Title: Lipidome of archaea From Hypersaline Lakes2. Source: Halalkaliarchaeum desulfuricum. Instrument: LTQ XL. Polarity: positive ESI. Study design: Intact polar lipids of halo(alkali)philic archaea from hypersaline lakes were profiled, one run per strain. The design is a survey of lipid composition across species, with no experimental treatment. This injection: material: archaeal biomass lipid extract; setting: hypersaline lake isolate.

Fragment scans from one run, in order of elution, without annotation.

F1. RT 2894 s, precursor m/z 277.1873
217.1130:100 199.1619:21 259.2798:16 231.1994:3

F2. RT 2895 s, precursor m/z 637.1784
525.0580:100 342.0105:22 221.2661:22 615.2048:21 363.8707:21 592.9711:17 516.3298:15 251.8248:15 407.7285:14 265.2562:13

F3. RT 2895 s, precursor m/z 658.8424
650.1920:100 524.8740:22 525.6296:18 651.2076:13 649.0526:9 273.8157:7 295.7625:7 606.2015:6 398.7381:6 229.8445:6

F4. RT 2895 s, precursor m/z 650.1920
525.0695:100 606.0942:23 354.7696:18 376.9175:18 273.8169:17 221.1841:16 265.1272:16 177.2214:15 516.4721:13 339.2739:10

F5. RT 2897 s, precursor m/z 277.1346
217.1909:100 259.1654:20 199.1050:15 258.1611:3

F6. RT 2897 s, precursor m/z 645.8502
636.9972:100 637.6004:40 524.9133:25 525.5669:23 273.8212:9 593.2535:9 363.9659:8 341.7989:8 357.2356:8 615.1613:8

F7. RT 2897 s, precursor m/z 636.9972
524.8268:100 525.5075:53 363.9014:42 593.0323:32 341.7252:26 313.2881:25 319.8109:19 229.8293:18 615.0853:18 516.3170:17

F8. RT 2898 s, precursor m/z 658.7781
650.1040:100 650.7400:46 524.9537:40 525.7264:23 649.3625:19 251.8185:11 398.8785:10 628.1124:9 641.2559:8 377.0343:8

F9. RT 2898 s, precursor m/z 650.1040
525.0772:100 605.9689:19 251.8851:16 221.2285:15 207.8008:14 516.3646:14 502.8979:13 376.7034:11 273.7248:10 420.8277:9

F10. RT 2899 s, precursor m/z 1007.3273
987.7539:100 920.7578:59 991.6949:43 989.7888:37 969.6223:34 913.8545:33 977.4219:31 1004.8879:30 988.8203:25 978.9160:25

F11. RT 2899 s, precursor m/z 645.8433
636.9844:100 637.7176:47 525.0982:42 363.9937:10 385.9439:9 615.2114:8 593.1197:8 341.7634:8 526.0790:8 273.8480:8

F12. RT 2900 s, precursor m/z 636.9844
524.8410:100 341.9929:52 525.5254:41 363.6798:34 273.7860:31 385.8340:27 221.1489:26 251.8175:26 516.2351:23 133.1357:23

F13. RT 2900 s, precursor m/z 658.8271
650.2123:100 524.9363:31 525.6856:15 649.0264:12 606.2071:9 651.1591:9 251.7289:8 221.1607:7 377.1245:6 383.3887:6

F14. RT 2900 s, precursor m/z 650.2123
525.0910:100 628.2802:22 606.1266:20 516.6216:20 251.7665:17 229.7540:15 376.7154:14 265.3152:14 273.7518:12 398.6702:10

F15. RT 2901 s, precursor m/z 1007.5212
988.6273:100 962.4214:94 987.6846:75 989.6755:63 969.8513:61 913.7681:56 920.7681:54 991.8386:49 1004.7603:49 995.0786:42

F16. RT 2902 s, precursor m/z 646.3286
637.1392:100 525.1603:22 638.1735:11 364.0025:5 341.9504:4 273.8305:4 615.2086:4 526.1118:4 385.8391:4 593.1489:4

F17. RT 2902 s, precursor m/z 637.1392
525.1943:100 342.0253:28 251.7285:21 593.1384:20 319.9299:17 229.8429:16 221.2279:16 363.7849:15 273.7205:13 385.9681:13

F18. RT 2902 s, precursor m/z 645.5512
637.0258:100 525.0889:61 637.6826:51 341.9958:17 385.9605:16 273.7438:14 251.8239:13 615.1926:13 526.1152:11 593.6870:10

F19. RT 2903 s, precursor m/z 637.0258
525.0468:100 341.7750:38 363.7892:33 593.1373:28 177.1822:25 407.8686:21 386.0558:21 357.3730:19 207.8745:18 615.3939:16

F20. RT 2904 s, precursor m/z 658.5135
650.0892:100 524.8566:37 525.5740:27 648.9941:14 606.1676:13 647.7192:13 651.1645:11 251.8696:10 273.8061:10 376.8494:8

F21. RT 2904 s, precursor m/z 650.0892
524.9453:100 605.9868:29 295.8580:19 251.7606:18 516.3852:17 229.7432:16 398.9178:15 525.5871:15 627.9407:14 354.8619:14

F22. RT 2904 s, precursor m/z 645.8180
637.0099:100 637.6649:49 525.1150:43 615.2392:11 341.9636:10 628.4740:9 385.9814:9 364.0828:8 221.1460:8 593.0591:7

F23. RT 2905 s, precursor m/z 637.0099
524.9774:100 341.8757:39 363.7387:27 615.0208:25 273.8649:25 516.4499:24 221.1472:17 207.7728:16 385.7576:15 295.7855:15

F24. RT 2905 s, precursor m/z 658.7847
650.0498:100 525.0853:58 650.7752:42 648.9402:14 606.2785:10 251.9129:10 628.2921:9 377.1076:9 647.8601:9 525.9999:8

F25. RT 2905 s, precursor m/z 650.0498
524.9973:100 376.8479:18 221.2791:16 354.7071:13 516.5224:12 606.1017:10 627.8671:10 628.5689:9 398.7246:9 526.0117:8

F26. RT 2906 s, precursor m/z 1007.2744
987.7651:100 988.7613:72 977.6688:60 962.5065:59 991.9263:39 1004.7947:36 913.8082:33 922.4102:31 970.8352:30 983.9908:30

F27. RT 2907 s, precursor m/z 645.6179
636.9507:100 525.0971:52 637.6732:47 386.0099:10 341.9886:10 615.3193:9 229.7536:9 526.1531:8 251.8680:8 363.8130:8

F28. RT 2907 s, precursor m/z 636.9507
524.9059:100 341.8834:40 363.8449:40 615.0867:35 251.7603:27 221.1653:26 320.0415:24 295.7971:23 593.1508:22 273.7365:21

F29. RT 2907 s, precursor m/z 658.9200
650.1559:100 524.9057:22 525.6027:15 651.1865:13 648.8676:10 606.1405:10 273.8643:7 647.8391:7 377.1010:6 251.8434:6

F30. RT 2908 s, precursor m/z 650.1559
525.0156:100 627.9762:14 606.2808:13 376.7215:13 229.8142:13 398.7637:11 536.0078:11 177.1318:11 273.7880:11 383.1073:10

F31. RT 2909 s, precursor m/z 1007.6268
962.7102:100 969.7847:88 989.6907:73 920.9139:60 988.6463:49 987.8670:47 1005.4143:44 977.6009:42 928.0127:32 995.7029:31

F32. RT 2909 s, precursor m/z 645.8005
637.0065:100 637.7159:40 525.5797:22 524.8926:21 593.2127:12 615.2106:9 363.9338:9 273.8383:9 408.0065:7 229.8838:7

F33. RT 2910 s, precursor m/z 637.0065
524.9006:100 363.8752:39 525.5995:38 593.1408:36 341.6528:29 229.7515:24 614.9709:24 313.3217:22 319.8823:21 385.8136:18

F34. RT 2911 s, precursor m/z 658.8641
649.9792:100 650.7142:59 525.0963:50 648.9224:17 647.9106:10 251.8296:10 526.1769:10 641.4505:9 295.6943:9 606.6568:8

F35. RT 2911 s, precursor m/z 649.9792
525.0477:100 606.1492:17 251.7240:16 516.1763:14 376.9074:14 265.1673:13 354.7323:11 229.7717:11 177.1786:10 199.2352:10

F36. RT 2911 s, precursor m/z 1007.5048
988.2478:100 969.8694:99 977.4236:50 1004.8972:38 987.6179:38 1005.9118:36 920.8005:33 913.6891:32 990.7176:32 962.8480:29

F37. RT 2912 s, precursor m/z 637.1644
524.8467:100 341.8922:56 251.7414:48 615.1498:42 363.7998:41 525.6097:32 221.1898:28 357.2059:26 265.0955:24 516.2879:23

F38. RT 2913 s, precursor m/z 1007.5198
962.3476:100 920.7224:87 988.6177:62 987.6062:55 989.7264:53 977.8914:47 922.3215:45 990.8538:42 913.3561:41 963.3198:40

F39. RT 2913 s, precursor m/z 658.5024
650.0186:100 525.0873:72 650.6894:47 649.2852:28 647.4233:15 251.7662:12 273.7556:12 376.9630:11 526.0723:11 641.3970:10

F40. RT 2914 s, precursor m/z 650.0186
525.0552:100 606.2403:23 354.8419:18 221.2535:17 376.8815:16 229.7556:15 535.3475:14 516.3446:12 273.6956:11 339.3660:10

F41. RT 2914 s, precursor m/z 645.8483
636.9698:100 525.1474:45 637.7105:41 363.9475:12 615.2307:10 593.1133:10 385.9029:10 341.9472:8 525.9556:8 407.9146:7

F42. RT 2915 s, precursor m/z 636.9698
525.0699:100 341.9140:22 615.2007:19 363.7754:19 593.3024:17 313.2713:16 229.7633:16 221.2553:16 516.6124:15 177.0923:14

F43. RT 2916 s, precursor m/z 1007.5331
920.7569:100 988.9172:98 969.9277:93 962.7236:89 928.1955:71 987.6296:64 913.5959:55 996.0076:52 726.3299:49 977.3411:46

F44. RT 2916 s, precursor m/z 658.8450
650.0261:100 525.0884:58 650.6990:58 649.2416:24 648.0292:15 273.8338:13 251.8329:11 628.1340:10 606.7620:10 641.1761:10

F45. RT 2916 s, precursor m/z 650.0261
524.8275:100 525.5248:27 628.1994:24 339.3632:21 229.8727:20 398.6751:19 605.8048:17 221.1616:17 353.2604:16 377.0356:15

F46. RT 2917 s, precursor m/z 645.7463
636.9600:100 525.0900:47 637.6706:47 363.9554:15 341.9933:14 615.1818:13 385.8523:10 251.8062:8 628.2239:8 593.7931:8

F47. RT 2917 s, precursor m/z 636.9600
524.9587:100 341.9150:31 593.1829:24 273.7773:24 614.8848:21 177.1818:20 221.1058:19 319.8095:18 363.9911:16 503.1509:12

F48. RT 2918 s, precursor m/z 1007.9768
920.9188:100 962.8757:93 970.0735:42 989.7917:34 995.8989:28 977.9321:27 977.1404:24 1005.6434:21 913.9293:21 988.6799:16

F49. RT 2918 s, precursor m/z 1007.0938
987.6093:100 988.7458:90 920.8798:55 986.9361:53 978.3942:47 989.6589:46 962.6384:42 922.5894:38 969.9858:36 946.4146:33

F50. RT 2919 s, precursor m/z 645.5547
636.9995:100 637.6520:43 524.8458:28 525.6229:26 593.2660:15 385.9698:12 341.9712:12 615.1904:11 628.4943:9 363.7216:9

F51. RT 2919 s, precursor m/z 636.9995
525.0251:100 615.1122:33 342.0215:25 319.8780:24 363.8823:23 251.7147:20 177.1709:19 357.3320:18 407.8795:16 385.8487:16

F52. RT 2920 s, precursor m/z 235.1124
217.0914:100 189.0291:13 219.3728:11 131.2468:3

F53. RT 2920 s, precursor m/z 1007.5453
962.6755:100 920.7267:92 969.8321:78 977.2938:47 988.7820:45 1005.7732:36 914.1121:32 987.7060:31 1001.0684:29 1004.7192:28

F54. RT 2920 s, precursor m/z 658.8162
650.2355:100 524.9064:28 649.2266:20 525.6250:19 651.2459:14 647.8555:11 606.1706:8 641.6287:8 628.2233:7 273.8468:7

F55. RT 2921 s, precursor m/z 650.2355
525.0270:100 251.7241:17 628.2348:16 295.7232:16 376.9052:15 221.2735:14 516.6861:13 427.9781:13 265.2997:10 133.1349:8

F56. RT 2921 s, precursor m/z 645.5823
636.9077:100 637.6920:52 525.0653:51 593.1630:14 615.1285:14 341.9430:13 386.0038:12 628.4728:11 273.7829:10 295.7382:10

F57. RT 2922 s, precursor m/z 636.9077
524.8604:100 385.9498:30 593.1123:20 525.5801:20 313.3877:20 341.9139:19 363.7413:18 273.7091:17 503.0079:17 480.7872:17

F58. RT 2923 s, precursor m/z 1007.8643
962.7905:100 920.8445:98 969.7031:37 988.6317:33 995.8110:32 977.8566:28 977.0601:22 989.6462:20 928.4714:17 1005.8359:17

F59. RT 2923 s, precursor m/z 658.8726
649.9830:100 650.7691:51 525.6835:33 524.8552:28 648.9578:24 641.3023:11 221.2052:11 273.7979:10 377.0305:9 606.3278:9

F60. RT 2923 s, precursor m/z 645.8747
636.9531:100 637.6783:46 525.1341:40 615.2617:10 385.9850:8 341.9895:8 627.2131:7 592.8307:7 221.2066:7 251.9415:7

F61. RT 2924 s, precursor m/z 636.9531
524.9594:100 525.7234:37 385.8293:29 614.8193:28 341.8065:28 319.7863:26 363.6878:26 592.9600:24 229.8550:23 177.1791:20

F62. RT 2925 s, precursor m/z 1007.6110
969.8215:100 977.2757:50 920.9065:48 962.4818:44 913.9693:25 922.6431:22 627.4254:21 990.9329:20 968.4626:17 988.0855:16

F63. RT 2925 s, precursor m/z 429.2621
235.1891:100 384.2485:21 382.3579:15 411.4001:14 412.2494:13 410.3177:6 269.1162:4 385.3620:4 366.2727:4 409.1894:3

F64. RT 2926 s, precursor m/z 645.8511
637.1597:100 524.8015:16 525.6100:12 593.1323:7 638.1520:7 636.1573:7 342.0373:7 363.9943:7 627.3448:6 385.9299:6

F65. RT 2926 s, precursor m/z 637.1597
525.0446:100 341.8810:31 363.8818:29 593.0547:23 614.9505:21 273.7698:18 502.9925:17 221.1813:16 177.0842:14 385.8138:14

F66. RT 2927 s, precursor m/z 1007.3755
988.4807:100 920.8060:90 987.6619:76 962.7065:70 989.6345:47 969.7068:43 1005.6545:42 990.6945:36 922.3133:34 977.4712:32

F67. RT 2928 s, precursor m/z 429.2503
235.1078:100 384.2966:22 412.1557:18 382.3260:16 411.1713:14 336.3761:9 385.2531:8 383.3329:7 143.1552:5 419.8040:5

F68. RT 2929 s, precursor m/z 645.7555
637.1747:100 524.8929:19 525.6191:16 636.0576:10 593.2846:10 638.1774:10 627.1552:9 363.9097:9 341.7874:7 273.8042:6

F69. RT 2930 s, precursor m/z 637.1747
524.8133:100 363.9972:47 341.9501:44 525.4648:32 273.7935:31 615.0031:24 593.2209:24 319.7539:23 221.1498:23 516.5186:22

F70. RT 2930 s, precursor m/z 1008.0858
962.8230:100 921.0291:65 969.8613:52 970.5500:29 995.9843:26 913.6625:22 977.3347:21 887.6888:18 1005.6140:13 627.6364:12

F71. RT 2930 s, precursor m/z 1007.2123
962.7417:100 987.5707:96 920.8504:60 988.7847:58 928.5679:55 977.4133:40 914.2622:38 913.3896:36 909.2373:29 989.7255:28

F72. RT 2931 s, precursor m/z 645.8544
637.1812:100 524.9947:19 525.6022:14 635.9005:10 342.0776:8 638.2012:8 627.2772:7 615.2069:7 593.2662:6 295.8086:6

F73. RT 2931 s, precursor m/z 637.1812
524.9501:100 615.2790:48 341.8340:39 363.9138:37 525.5910:36 251.8192:24 177.1595:23 221.2747:22 319.7425:21 516.4147:20

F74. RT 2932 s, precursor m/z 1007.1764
987.5359:100 977.3602:97 988.7121:85 920.8935:81 989.6391:44 962.5171:43 992.8342:39 789.0682:37 922.9414:35 970.3186:33

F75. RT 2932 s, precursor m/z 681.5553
663.4726:100 673.1406:84 547.0646:44 664.5976:42 674.1147:11 273.9008:11 400.0002:11 378.0375:10 629.0059:10 651.7068:10

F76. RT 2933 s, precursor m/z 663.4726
607.4158:100 608.4526:37 551.4035:23 552.4323:5

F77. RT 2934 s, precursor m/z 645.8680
637.1902:100 524.8697:19 525.6196:14 636.0663:13 251.7540:9 638.2479:9 364.0032:8 627.1097:7 385.9489:7 593.2298:7

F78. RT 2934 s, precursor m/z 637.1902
524.8646:100 341.8969:43 221.1649:43 525.6133:37 593.1654:37 614.8599:36 385.7309:35 177.1765:32 313.2510:32 273.8984:30

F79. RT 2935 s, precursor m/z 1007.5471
988.6874:100 913.6614:95 920.7669:93 962.8713:84 995.6740:79 1005.8874:72 987.8904:61 962.1658:60 969.4279:59 922.4287:47

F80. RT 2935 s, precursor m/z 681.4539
663.5499:100 673.2075:75 547.2060:57 664.5748:43 356.0299:16 377.9345:16 629.1657:13 251.8624:13 400.0297:11 221.1951:10

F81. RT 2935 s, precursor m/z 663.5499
607.4614:100 608.5083:33 551.4887:18 552.5243:5

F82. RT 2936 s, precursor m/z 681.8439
673.0300:100 663.5456:72 664.6476:46 673.7221:40 546.8885:36 547.5914:18 629.2724:17 378.0382:16 650.9174:13 355.7621:12

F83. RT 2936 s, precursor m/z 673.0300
547.0690:100 355.8398:38 229.7598:37 377.8691:34 221.1362:34 629.3532:32 538.6337:24 650.9722:23 385.3239:20 341.3216:20

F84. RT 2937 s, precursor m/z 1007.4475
977.7181:100 962.5218:90 987.7383:75 920.6755:51 1004.8144:49 969.7085:42 913.5334:31 1005.9097:31 989.7101:29 928.9572:26

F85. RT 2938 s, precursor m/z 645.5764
637.1990:100 524.8639:24 636.1636:18 525.6049:18 627.5436:13 341.8850:10 593.1939:9 638.1489:8 628.7899:8 364.0287:8

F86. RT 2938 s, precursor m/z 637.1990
525.0880:100 363.8460:41 229.7854:32 341.8565:31 221.2358:31 615.2535:28 592.8166:26 357.3309:26 251.8097:25 265.2505:19

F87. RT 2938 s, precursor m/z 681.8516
673.1260:100 547.1843:37 663.5476:33 664.6608:25 629.2958:12 377.7923:9 251.8418:9 399.9776:9 273.9106:9 385.3026:8

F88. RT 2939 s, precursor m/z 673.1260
547.1038:100 399.8662:32 355.6835:31 177.1748:26 309.2629:22 265.0933:19 229.8079:16 651.3150:16 356.4067:14 406.0735:14

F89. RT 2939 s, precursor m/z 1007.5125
969.8000:100 988.7615:85 962.5082:76 920.7512:75 1005.9001:68 989.7333:66 963.9290:49 963.2490:42 922.6977:41 1004.9103:36

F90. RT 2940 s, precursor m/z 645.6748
637.2226:100 636.3631:25 524.9068:20 525.6248:17 627.2252:13 593.2165:11 635.1486:10 386.0141:10 363.9457:9 628.3133:9

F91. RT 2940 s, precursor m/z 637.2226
525.0084:100 363.8770:35 251.8122:35 341.7712:26 221.2625:25 502.8365:24 177.2087:21 317.6576:20 516.2822:17 592.9856:16

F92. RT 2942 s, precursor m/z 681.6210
673.2059:100 663.5316:47 546.8474:43 664.5533:30 547.6199:21 377.9632:15 355.7354:9 650.9973:9 295.8292:9 221.2103:9

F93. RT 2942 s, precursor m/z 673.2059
547.0627:100 651.3008:43 355.8021:40 265.3156:30 385.3118:29 378.1562:25 629.0999:20 229.9473:19 652.6309:19 377.2913:18

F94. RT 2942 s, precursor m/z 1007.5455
920.6844:100 962.8513:98 977.3770:61 987.8862:52 988.9656:48 995.9308:44 989.8462:28 969.4871:28 1005.8046:26 990.8715:23

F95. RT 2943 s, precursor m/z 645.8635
636.9376:100 637.8007:46 525.1517:37 627.2004:22 636.1862:19 635.1788:15 628.3324:14 363.9341:12 615.1418:10 341.8699:8

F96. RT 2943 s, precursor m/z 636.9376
525.1149:100 363.8803:26 251.7755:23 385.9038:21 592.9763:19 357.3989:19 615.2504:19 341.8509:17 273.7909:14 319.7448:12

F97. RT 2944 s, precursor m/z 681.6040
673.1786:100 547.1026:53 663.5803:44 664.6161:28 629.2584:16 399.9453:14 651.2742:13 355.8704:12 251.7955:11 385.3097:11

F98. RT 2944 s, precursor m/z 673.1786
547.0379:100 221.1601:50 651.2597:47 273.8700:42 265.2519:34 355.8904:33 385.4410:33 333.9921:32 421.8985:26 628.8217:24

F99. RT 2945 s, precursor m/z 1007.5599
962.6923:100 969.9011:45 920.8979:33 1005.8420:24 995.8646:21 977.3696:21 987.6038:20 988.6694:20 913.5847:18 978.1839:17

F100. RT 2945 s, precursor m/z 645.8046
636.9320:100 637.7347:45 525.1818:35 627.3892:26 635.8332:21 634.8566:11 615.2486:11 406.3759:8 363.9269:8 628.5300:8
